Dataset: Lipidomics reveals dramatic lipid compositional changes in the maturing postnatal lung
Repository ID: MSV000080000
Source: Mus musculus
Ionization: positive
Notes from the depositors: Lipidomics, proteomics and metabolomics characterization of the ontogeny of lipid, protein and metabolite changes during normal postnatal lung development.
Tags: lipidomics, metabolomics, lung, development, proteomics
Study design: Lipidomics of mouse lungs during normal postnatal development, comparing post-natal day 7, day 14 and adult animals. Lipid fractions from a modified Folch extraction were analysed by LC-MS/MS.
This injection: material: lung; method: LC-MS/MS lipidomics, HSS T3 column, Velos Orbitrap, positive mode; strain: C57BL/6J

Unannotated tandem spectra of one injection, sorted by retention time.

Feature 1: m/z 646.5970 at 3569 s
Product m/z,norm. int.
628.5683,10000
572.5411,1230
554.5005,1016
590.5496,464
629.5613,459

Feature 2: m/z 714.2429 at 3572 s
Product m/z,norm. int.
237.0139,10000
311.0217,1541
371.0530,1281
355.0314,718
459.0914,703
445.0790,688
385.0982,651
607.1215,641
207.0133,547
533.1759,429

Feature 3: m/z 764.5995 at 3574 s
Product m/z,norm. int.
183.9899,10000
184.9783,2629
186.0033,1077
623.4825,1000

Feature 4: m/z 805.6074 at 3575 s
Product m/z,norm. int.
665.5568,10000
390.2816,9146
417.3031,3936
184.0111,1892
788.6250,1855
416.2787,493
787.6205,491

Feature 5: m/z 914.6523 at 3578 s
Product m/z,norm. int.
183.9592,10000
855.6014,5830
854.7123,3499
599.5435,2771
585.4921,2747
729.6180,2676
865.7009,2666
896.7025,2321
604.4465,2213
720.6025,2080
550.3982,1903
731.6791,1046
856.3749,886
630.1613,831
896.0035,761
504.4668,708
789.7146,683
617.3939,637
773.6604,602
832.6729,602
707.7297,538
795.7604,522
586.4503,494
794.6554,486
730.6940,469
816.7081,417

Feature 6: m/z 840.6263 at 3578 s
Product m/z,norm. int.
655.5471,10000
184.0230,6797
184.9776,1617
185.9819,718
656.2686,587
781.6172,494

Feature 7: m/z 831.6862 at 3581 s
Product m/z,norm. int.
183.9977,10000
773.5763,5488
814.6840,1915
184.9882,1829
774.5763,1620
691.6888,965
789.6346,800
649.5635,798
647.5903,671
772.5521,529

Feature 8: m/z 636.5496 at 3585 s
Product m/z,norm. int.
313.2432,10000
619.5374,9653
601.5144,5889
363.3227,1891
289.2211,1744
337.2997,1337
339.2237,677
271.1451,603
602.3364,483
618.4424,430

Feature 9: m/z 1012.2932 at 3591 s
Product m/z,norm. int.
428.9851,10000
963.0920,9854
503.0575,9326
355.1511,6670
977.2230,4270
281.0157,3787
445.1179,3032
371.1240,2791
519.0518,1995
340.9567,1949
267.0045,1510
952.7084,1311
652.5110,1296
725.2252,1111
993.9191,936
943.8174,909
653.8104,814
325.0599,757
948.1208,753
814.6143,687
922.8292,677
361.3223,589
269.1259,583
770.7205,562
385.3727,538
602.5478,530
248.9250,497
774.4105,480
808.3112,469
805.9500,461
787.7701,457

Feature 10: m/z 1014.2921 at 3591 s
Product m/z,norm. int.
965.0183,10000
503.0211,4644
979.0797,4358
280.9831,3665
429.0754,3633
504.0333,3208
505.1013,2861
431.0869,2764
430.1331,2096
355.0396,1953
447.0861,1919
357.1633,1716
356.1671,1214
371.1166,1169
445.1170,1070
342.0599,1016
326.9699,874
283.0016,867
743.2875,734
341.0095,683
446.1556,662
995.9225,649
987.0807,639
694.8599,613
342.9923,521
757.1179,500
831.7266,499
914.9862,414
612.7416,410

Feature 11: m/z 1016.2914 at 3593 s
Product m/z,norm. int.
967.0632,10000
431.1577,3003
980.8860,2849
432.0433,2603
624.5594,2418
997.8728,2222
503.1917,2126
623.6854,2015
357.1720,2004
505.1752,1731
341.9600,1661
951.0341,1632
433.1806,1406
355.0950,1367
375.2251,1260
238.1085,1199
967.7333,1074
408.3658,1063
729.1472,1046
445.4152,967
504.0943,895
889.7006,880
429.1465,863
356.2187,853
507.1929,808
359.1661,784
371.1002,758
998.7694,745
282.9872,668
367.2509,582
343.0036,574
313.3735,566
249.9584,564
918.8772,562
957.8512,552
449.2101,536

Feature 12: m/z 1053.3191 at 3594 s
Product m/z,norm. int.
994.7592,10000
745.4517,9280
797.8549,8161
814.8055,6248
772.4583,5512
998.8651,5502
602.6834,5326
426.2966,4945
1035.5858,4858
883.6970,4367
428.2191,4020
449.2689,3626
870.4415,3460
771.5222,3410
747.6527,3253
1036.9747,3221
972.7874,3184
629.6923,3161
386.0728,3119
475.1995,2977
825.4386,2668
308.2279,2626
892.1121,2564
442.2359,2553
1019.6791,2447
432.2715,2425
364.3304,2415
796.7847,2380
759.3075,2365
637.8407,2291
331.2297,2287
748.6382,2279
578.5845,2203
365.4495,2187
279.1586,2186
812.6193,2069

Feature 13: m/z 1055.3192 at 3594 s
Product m/z,norm. int.
433.2419,10000
743.3942,3010
1037.3573,2234
645.4471,2019
1037.9832,1259
505.3470,1072
745.2686,835
355.0892,820
573.5408,761
749.5787,725
814.5718,684
886.7648,617
830.7343,612
313.2725,598
523.5233,584
427.3856,569
503.0261,488
332.3516,452
956.7065,448
487.4174,447
758.2360,430
579.5674,420
873.0614,418
473.2905,408

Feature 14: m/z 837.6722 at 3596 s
Product m/z,norm. int.
778.5266,10000
184.0119,7607
654.5659,1792
819.7549,1515
652.6152,1218
777.5671,740

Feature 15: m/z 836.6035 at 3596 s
Product m/z,norm. int.
184.0718,10000
653.5379,3149
146.9806,2292
777.5188,1448
836.6006,1226
631.5609,1034
653.6266,468
777.6340,461

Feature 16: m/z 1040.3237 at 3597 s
Product m/z,norm. int.
429.0385,10000
503.2440,6074
281.0207,5815
430.1286,5806
504.2108,5259
355.0773,4478
964.1761,3105
978.3315,2236
371.0835,2109
355.8758,1941
1023.8857,1823
446.1391,1541
281.9815,1520
1023.1783,1511
980.7117,1443
342.0087,1353
324.9784,1287
253.9743,1252
593.2789,1226
251.0721,1219
266.9643,1209
341.1468,1030
371.9576,969
445.1785,945
959.7828,880
977.4664,867
314.1674,834
742.1967,723
963.4545,712
628.3518,675
650.3923,654
594.2023,599
939.5066,588
457.4203,560
741.2372,537
998.8057,529

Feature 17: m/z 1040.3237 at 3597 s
Product m/z,norm. int.
503.1306,10000
429.0417,8994
281.0390,5298
355.0641,4417
963.3004,3440
445.2366,2847
977.3094,2451
371.0300,1776
266.9395,1654
340.9808,1619
1022.8184,1208
430.0208,1049
962.3578,872
1004.5964,712
856.7793,704
251.0417,650
1021.8065,605
458.4101,600
836.8712,587
725.2355,553
667.4390,540
519.1490,540
416.3832,533
761.5992,527
577.0706,521
248.9497,501
815.8292,495
949.1782,462
814.5876,446

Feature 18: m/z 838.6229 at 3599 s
Product m/z,norm. int.
184.0006,10000
184.9908,1477
654.6503,1000
780.5924,533

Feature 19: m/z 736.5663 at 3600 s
Product m/z,norm. int.
184.0718,10000
185.0753,2397
186.0761,1057
294.3130,422

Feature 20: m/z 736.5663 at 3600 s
Product m/z,norm. int.
183.9687,10000
184.9738,3303
185.9821,1238
612.6794,513

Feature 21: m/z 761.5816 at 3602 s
Product m/z,norm. int.
183.9907,10000
620.5528,1622
184.9922,1160

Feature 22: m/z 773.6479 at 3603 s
Product m/z,norm. int.
184.0168,10000
496.2963,4485
633.5624,1470
650.6045,1267
605.5372,1255
185.0911,1211
756.6045,1185
390.2481,516
236.9757,514
731.4700,462
478.3541,428

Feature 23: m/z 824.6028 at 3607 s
Product m/z,norm. int.
184.0717,10000
683.5916,1810
185.0753,1077

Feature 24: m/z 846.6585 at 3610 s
Product m/z,norm. int.
661.6401,10000
788.7123,3398
705.6283,3203
184.0694,3027
803.6885,3010
828.6422,2588
787.5986,1777
684.7644,1060
786.3989,416

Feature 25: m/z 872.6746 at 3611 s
Product m/z,norm. int.
687.6232,10000
731.6495,2262
814.6045,1395
184.0129,1190
829.5850,500
688.2736,433

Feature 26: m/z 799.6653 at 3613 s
Product m/z,norm. int.
184.0204,10000
658.5697,5747
781.6498,1874
657.6201,573

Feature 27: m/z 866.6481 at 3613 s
Product m/z,norm. int.
184.0259,10000
185.0383,2512
681.5934,1702
186.0045,762
807.7172,432

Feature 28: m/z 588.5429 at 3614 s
Product m/z,norm. int.
570.5195,10000
262.2078,7832
553.4985,3694
571.5255,2491
314.2207,2068
315.2021,1521
558.5657,1454
313.2813,1038
280.3008,687

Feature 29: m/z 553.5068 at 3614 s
Product m/z,norm. int.
553.5056,10000
239.1856,5005
240.1819,4818
241.1530,912
123.0834,603
137.0629,598
221.2213,554
222.2073,503
125.0791,377
151.0960,328
124.0481,319
165.1010,300
138.0597,289

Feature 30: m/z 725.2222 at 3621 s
Product m/z,norm. int.
364.2343,10000
365.3335,7139
666.5054,3606
707.5679,3252
601.5728,3108
362.2916,2927
361.2200,1575
665.6726,937
584.4778,540
602.5748,478
708.6777,413
579.5789,403

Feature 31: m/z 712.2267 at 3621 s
Product m/z,norm. int.
294.3132,10000
266.2819,9097
184.0706,569

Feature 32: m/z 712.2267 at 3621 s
Product m/z,norm. int.
294.3082,10000
266.2598,5572
695.4985,2386
429.1764,1509
593.1302,1280
653.4778,1127
427.3994,1089
439.3310,1067
365.3127,967
426.7266,480
425.3992,457
281.0348,452
467.4069,414
694.5636,413
503.2415,410

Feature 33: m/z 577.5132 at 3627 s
Product m/z,norm. int.
577.5101,10000
265.2202,5171
239.1867,2479
313.2262,1488
321.3324,1431
247.1763,1010
503.5036,515
137.0480,420
135.1199,389
165.1013,312
123.0331,293
221.1718,286
163.1624,284
149.0358,281
151.0800,279
303.3304,223

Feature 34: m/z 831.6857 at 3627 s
Product m/z,norm. int.
183.9961,10000
446.3091,2212
447.3182,2047
813.6534,1790
772.5597,970
386.2570,540
385.3456,427
669.7357,412

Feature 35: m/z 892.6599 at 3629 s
Product m/z,norm. int.
183.9828,10000
707.5760,7002
185.0081,2142
810.6982,1484
185.9948,1049
288.1554,972
261.9685,514
874.7141,499
685.7916,425

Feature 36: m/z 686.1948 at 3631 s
Product m/z,norm. int.
361.0235,10000
431.0833,9932
359.0254,8657
357.0651,6758
355.0673,6465
429.0856,5200
221.0825,4172
343.0138,4080
360.0262,4072
341.0150,3638
225.0406,3193
356.0678,3181
149.0438,3137
430.0857,3064
239.0935,2881
285.0072,1488
299.0589,1484
342.0169,1326
281.0489,1252
227.0363,1167
223.0769,1096
167.0539,1093
222.0830,1060
226.0413,894
341.3040,858
301.0572,844
477.0022,784
402.9779,742
491.0481,721
241.0893,662
295.0998,620
287.0066,613
417.0324,530
240.0935,452
151.0390,443
286.0085,421

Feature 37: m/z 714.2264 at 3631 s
Product m/z,norm. int.
295.3021,10000
294.2485,8925
696.3625,3772
697.4543,3730
283.3315,2406
655.5702,1919
368.3495,1760
573.5641,1586
430.1517,1510
594.0357,1468
429.1533,1426
431.1335,1132
309.2825,1061
559.6302,1038
296.3550,982
293.2223,959
399.1344,956
325.0596,889
312.2786,781
579.3026,770
637.5756,727
509.5608,696
369.4567,674
281.0926,670
577.2827,646
651.6698,645
373.0399,533
420.2730,518
506.5231,517
670.5669,484
528.5643,480
470.5197,477
251.1182,428
656.6742,427
354.9490,415

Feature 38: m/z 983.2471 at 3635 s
Product m/z,norm. int.
371.0015,10000
373.1771,8877
355.0698,7192
356.9957,6753
429.0611,6533
445.1063,5820
281.0342,5020
355.9782,4717
342.0314,4541
372.0226,4473
447.0621,4355
340.9675,4153
703.5273,3855
267.0304,3232
430.0950,3218
446.2380,3191
282.9167,3176
281.9893,2322
342.9914,2190
431.0673,2057
966.6620,2002
521.1606,1990
505.1368,1630
298.9910,1375
519.1796,1361
324.9155,1333
415.0157,1299
248.9890,1236
595.1715,1218
297.0961,1202
250.9450,1191
504.1190,1132
402.2854,1099
251.9448,994
267.9571,947
596.7548,947

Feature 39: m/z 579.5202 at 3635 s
Product m/z,norm. int.
266.2060,10000
265.1832,7402
267.2007,5521
240.1530,4593
239.1849,4437
314.2474,3115
248.1932,2370
322.2332,2235
315.2587,2216
241.2166,2044
247.2326,1551
313.2508,1439
323.2275,1383
135.0698,1187
505.4695,1147
321.2607,996
151.0616,926
249.2002,878
149.0598,862
165.1400,851
136.0807,747
152.1627,644
309.2901,644
121.0737,626
523.5216,612
150.0662,611
295.2821,590
123.1172,579
137.0707,577
222.1948,550
504.5202,531
561.4824,502
296.2662,465
166.1364,452
124.1033,432
304.2794,422

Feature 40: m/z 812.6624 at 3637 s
Product m/z,norm. int.
183.9958,10000
794.7330,1896
184.9976,1017
753.5415,933
752.5121,927
